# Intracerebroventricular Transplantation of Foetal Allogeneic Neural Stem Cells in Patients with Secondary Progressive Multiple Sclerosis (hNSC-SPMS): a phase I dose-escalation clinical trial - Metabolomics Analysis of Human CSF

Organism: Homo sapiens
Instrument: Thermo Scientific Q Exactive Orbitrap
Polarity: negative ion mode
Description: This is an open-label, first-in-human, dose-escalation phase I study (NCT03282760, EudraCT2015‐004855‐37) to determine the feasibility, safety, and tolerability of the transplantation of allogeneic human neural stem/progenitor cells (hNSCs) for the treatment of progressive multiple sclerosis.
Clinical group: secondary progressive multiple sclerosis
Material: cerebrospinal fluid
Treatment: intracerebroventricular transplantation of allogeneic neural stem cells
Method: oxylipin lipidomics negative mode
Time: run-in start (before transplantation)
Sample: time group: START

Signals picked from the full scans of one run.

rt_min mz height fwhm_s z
2.86 255.1603 2.2e4 37 -
2.87 301.1662 2.2e4 9 -
2.88 161.8932 3.8e4 72 -
2.88 251.0962 3.5e4 7 -
2.89 158.8923 4.1e4 148 -
2.90 369.1744 3.5e4 2 -
2.92 127.0388 3.0e4 7 -
2.94 371.1901 3.2e4 2 -
2.95 118.9256 5.0e4 4 -
2.96 222.0848 2.6e4 9 -
2.97 269.1398 2.5e4 5 -
2.98 304.0399 3.6e4 4 -
2.98 173.1176 9.7e4 28 -
2.99 273.1711 6.6e4 12 -
3.00 118.9256 5.0e4 2 -
3.00 204.9400 2.2e4 56 -
3.00 281.1372 4.1e4 7 -
3.01 127.0388 2.7e4 5 -
3.02 221.0817 2.0e5 5 -
3.02 165.0913 4.6e4 3 -
3.02 275.0419 2.4e4 3 -
3.02 377.0040 2.0e4 3 -
3.02 304.9647 2.0e4 3 -
3.03 381.2397 2.1e4 2 -
3.03 302.0052 7.9e4 3 -
3.03 303.0028 6.2e4 3 -
3.03 282.9952 5.4e4 3 -
3.03 347.0115 5.2e4 2 -
3.03 289.0696 3.6e4 4 -
3.03 176.9615 1.9e4 50 -
3.05 449.2758 2.2e4 5 -
3.06 299.1866 3.1e4 8 -
3.06 371.0776 2.2e4 2 -
3.07 118.9256 5.1e4 2 -
3.07 211.1336 2.8e4 15 -
3.07 115.9195 3.1e5 90 -
3.07 317.1971 8.3e4 2 -
3.07 209.0667 3.7e4 77 -
3.08 375.0248 2.3e5 3 1
3.08 357.0142 1.1e5 3 1
